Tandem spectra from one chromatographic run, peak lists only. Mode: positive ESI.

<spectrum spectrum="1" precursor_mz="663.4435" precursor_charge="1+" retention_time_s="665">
<mass>663.4516 660.8172 608.3796 607.6558 607.3870 551.3262 548.3878 495.2630 383.1305</mass>
<height>100.00 1.84 2.16 2.07 33.40 11.88 2.09 2.71 4.08</height>
</spectrum>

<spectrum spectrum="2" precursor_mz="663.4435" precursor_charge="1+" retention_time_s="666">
<mass>607.3883 552.3121 551.5080 551.3947 551.3259 496.2610 495.2625 439.1992 383.1365 363.1700 351.2104 349.1949 327.0726 91.0530</mass>
<height>11.14 6.87 5.80 5.35 100.00 15.11 61.82 31.35 10.33 4.32 5.09 7.86 11.94 10.24</height>
</spectrum>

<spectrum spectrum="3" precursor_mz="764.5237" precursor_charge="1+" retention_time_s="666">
<mass>102.0908 101.0700 60.0435 59.0606</mass>
<height>20.53 24.43 100.00 5.76</height>
</spectrum>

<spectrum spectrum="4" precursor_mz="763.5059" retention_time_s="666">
<mass>763.5169 102.0903 102.0724 101.0703</mass>
<height>20.74 18.92 4.87 100.00</height>
</spectrum>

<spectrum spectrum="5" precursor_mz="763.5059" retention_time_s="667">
<mass>763.5136 102.0912 101.0705 60.0431 59.0591</mass>
<height>14.78 20.00 100.00 13.95 7.61</height>
</spectrum>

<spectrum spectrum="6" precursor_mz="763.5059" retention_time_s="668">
<mass>102.0899 101.0695 60.0437 59.0594</mass>
<height>7.77 100.00 39.11 40.45</height>
</spectrum>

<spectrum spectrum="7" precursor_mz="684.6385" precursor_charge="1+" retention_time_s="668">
<mass>667.6425 666.6395 648.6284 282.2775 60.0437</mass>
<height>6.51 100.00 13.73 15.31 9.87</height>
</spectrum>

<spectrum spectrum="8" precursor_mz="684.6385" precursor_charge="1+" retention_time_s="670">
<mass>684.6483 667.6366 666.6376 648.6241 426.3919 384.3824 300.2877 282.2771 264.2674</mass>
<height>62.94 10.01 100.00 5.68 10.68 7.89 8.26 19.32 6.25</height>
</spectrum>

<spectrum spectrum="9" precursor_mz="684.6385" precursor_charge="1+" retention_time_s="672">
<mass>684.6481 667.6414 666.6394 648.6163 630.6121 384.3868 300.2883 282.2753 60.0431</mass>
<height>71.78 7.66 100.00 13.53 5.00 4.04 12.77 21.57 9.52</height>
</spectrum>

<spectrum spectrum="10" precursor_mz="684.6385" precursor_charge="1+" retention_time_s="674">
<mass>684.6475 667.6380 666.6383 648.6239 630.6047 473.3897 384.3835 318.2880 300.2861 282.2800 74.0581 60.0436 57.0679</mass>
<height>100.00 6.76 98.05 11.46 4.84 3.94 5.58 4.89 4.82 32.84 5.62 11.68 4.31</height>
</spectrum>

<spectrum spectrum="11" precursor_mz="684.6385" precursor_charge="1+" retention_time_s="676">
<mass>684.6461 667.6414 666.6375 648.6311 630.6226 620.6237 618.6028 300.2921 282.2803 265.2518</mass>
<height>84.03 16.41 100.00 9.48 4.25 5.26 5.66 11.29 24.85 5.55</height>
</spectrum>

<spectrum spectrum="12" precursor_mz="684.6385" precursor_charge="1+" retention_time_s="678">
<mass>684.6469 682.3032 668.1940 667.9082 667.6456 666.6351 648.6473 456.4065 384.3897 300.2902 282.2772 189.1591 186.2259 60.0447</mass>
<height>67.77 8.79 7.17 6.11 20.10 100.00 5.12 5.37 7.15 11.91 25.81 5.94 7.88 6.29</height>
</spectrum>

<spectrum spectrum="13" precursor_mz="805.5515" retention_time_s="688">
<mass>805.5605 102.0902 101.0704 60.0430 59.0591</mass>
<height>19.46 15.92 100.00 4.99 7.92</height>
</spectrum>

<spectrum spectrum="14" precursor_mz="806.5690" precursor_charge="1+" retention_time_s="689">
<mass>102.0909 101.0702 60.0435 59.0595</mass>
<height>14.44 25.66 100.00 5.62</height>
</spectrum>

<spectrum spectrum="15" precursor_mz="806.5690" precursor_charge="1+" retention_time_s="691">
<mass>806.5781 102.0902 101.0699 88.0765 60.0431</mass>
<height>16.46 100.00 20.69 4.93 32.91</height>
</spectrum>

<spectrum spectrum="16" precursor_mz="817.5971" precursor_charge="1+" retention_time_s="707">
<mass>817.6072 272.0995 186.2187</mass>
<height>100.00 7.95 18.43</height>
</spectrum>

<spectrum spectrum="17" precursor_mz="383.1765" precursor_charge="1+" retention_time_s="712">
<mass>383.1794 203.0281</mass>
<height>100.00 12.70</height>
</spectrum>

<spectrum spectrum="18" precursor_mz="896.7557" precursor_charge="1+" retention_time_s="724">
<mass>896.7671 880.7424 879.7391 850.6235 809.6533 601.5137 600.5056 599.5023 501.3892 245.2279 207.2104 111.1132</mass>
<height>91.02 4.91 30.88 9.84 4.42 10.00 12.00 100.00 7.43 8.38 4.19 5.04</height>
</spectrum>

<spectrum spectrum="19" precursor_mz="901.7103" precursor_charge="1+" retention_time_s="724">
<mass>833.6181 622.4886 621.4838 599.5038</mass>
<height>21.84 9.12 100.00 24.57</height>
</spectrum>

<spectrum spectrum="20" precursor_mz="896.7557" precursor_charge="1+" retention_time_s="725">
<mass>896.7686 879.7446 850.6213 601.5115 600.4999 599.5002 597.4916 263.2339</mass>
<height>46.56 26.20 6.90 5.40 8.57 100.00 7.15 4.28</height>
</spectrum>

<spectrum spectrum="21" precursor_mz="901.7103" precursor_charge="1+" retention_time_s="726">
<mass>901.7209 833.6347 781.5809 696.3219 622.4698 621.4830 599.5027 565.4725 553.3843 393.2285 301.2086 263.2344 163.1492 147.1197 123.1147 121.0978 95.0835 57.0692</mass>
<height>100.00 2.57 2.19 2.05 2.60 34.38 19.26 1.51 2.82 5.69 3.67 4.19 6.11 2.08 1.96 3.06 4.09 2.64</height>
</spectrum>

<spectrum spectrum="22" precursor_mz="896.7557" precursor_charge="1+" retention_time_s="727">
<mass>896.7691 894.4509 879.7402 851.6752 851.6348 850.6233 833.6287 781.6349 601.5121 599.5026 55.0522</mass>
<height>100.00 0.82 4.17 0.85 2.10 7.35 2.91 1.55 1.25 14.97 2.12</height>
</spectrum>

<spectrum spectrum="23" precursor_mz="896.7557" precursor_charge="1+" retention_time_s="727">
<mass>896.7634 880.7466 879.7404 861.7285 850.6257 833.6178 804.6343 767.6077 601.5172 600.4958 599.4998 597.4886 519.3705 337.2705 259.2061 189.1210 104.1042 102.0870 95.0835</mass>
<height>78.66 12.59 28.30 5.45 32.71 4.36 6.73 7.34 8.55 9.86 100.00 5.61 4.85 7.65 4.56 4.54 4.93 5.68 4.73</height>
</spectrum>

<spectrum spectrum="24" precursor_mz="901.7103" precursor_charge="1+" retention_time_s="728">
<mass>898.0006 838.5734 835.2338 834.6052 833.6365 755.5051 715.4685 622.7183 622.4762 621.4868 621.3471 599.5016 569.4025 514.3654 492.3688 395.2737 203.1845 111.1124 95.0846 57.0704</mass>
<height>6.28 17.73 4.22 12.53 47.91 9.90 24.86 13.68 19.28 97.86 11.48 100.00 15.91 14.71 7.18 32.99 9.49 8.43 32.68 35.45</height>
</spectrum>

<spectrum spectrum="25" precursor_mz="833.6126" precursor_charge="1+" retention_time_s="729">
<mass>833.6231 831.6422 766.5283 741.4426 621.4841 599.4917 554.3904 553.3815 535.3220 532.4081 531.4115 337.2704 235.1297 171.0792 161.1337 67.0549</mass>
<height>100.00 2.20 2.06 2.79 6.54 6.32 3.52 30.05 3.12 1.42 4.13 3.11 11.85 2.63 2.33 2.11</height>
</spectrum>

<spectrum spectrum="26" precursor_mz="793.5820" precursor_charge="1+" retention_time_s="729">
<mass>793.5931 698.5035 621.4835 599.5040 514.3567 514.1294 513.3540 495.3932 491.3770 195.0946 186.2184 109.0995 81.0694</mass>
<height>100.00 10.02 20.15 12.27 13.56 2.79 55.91 2.63 5.53 17.57 9.22 6.08 2.94</height>
</spectrum>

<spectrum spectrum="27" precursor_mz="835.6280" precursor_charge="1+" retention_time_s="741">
<mass>835.6386 808.0001 623.4896 602.5214 601.5132 599.8351 555.3986 553.9953 553.3837 265.2496 236.1349 235.1280 163.1492 123.1148 95.0834</mass>
<height>100.00 2.85 6.87 2.30 2.81 2.71 13.21 2.20 19.37 1.47 2.80 22.84 2.31 2.37 4.25</height>
</spectrum>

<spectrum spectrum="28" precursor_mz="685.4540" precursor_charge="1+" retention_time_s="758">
<mass>685.4554 515.3679 513.3511 491.3695 405.4319 405.2242 258.0820 195.0944 137.0968 109.1002</mass>
<height>100.00 31.64 85.60 51.66 25.07 53.42 20.23 45.46 21.00 38.45</height>
</spectrum>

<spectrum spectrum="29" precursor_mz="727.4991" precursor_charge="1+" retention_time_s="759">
<mass>727.5067 555.4019 533.4143 516.3740 515.3687 493.3957 459.3504 445.2570 423.2792 235.1271 195.1380 195.0946 186.2233 155.1062 123.1148 111.0816 110.1026 109.0999 69.0680 67.0525</mass>
<height>100.00 43.43 12.16 9.85 23.80 6.70 3.04 26.49 7.12 17.68 6.18 12.41 5.83 6.53 5.50 2.85 5.55 24.50 15.76 4.57</height>
</spectrum>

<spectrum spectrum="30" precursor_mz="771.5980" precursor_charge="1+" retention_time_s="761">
<mass>599.4956 577.5211 515.3694 494.3854 489.3514 195.0979 155.1059 123.1146 109.1032 83.0828 57.0697</mass>
<height>43.07 33.08 71.27 15.35 100.00 83.00 9.98 13.52 5.67 10.94 51.74</height>
</spectrum>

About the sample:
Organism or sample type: Penicillium atrosanguineum
Acquired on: 6545 Q-TOF LC/MS
Preparation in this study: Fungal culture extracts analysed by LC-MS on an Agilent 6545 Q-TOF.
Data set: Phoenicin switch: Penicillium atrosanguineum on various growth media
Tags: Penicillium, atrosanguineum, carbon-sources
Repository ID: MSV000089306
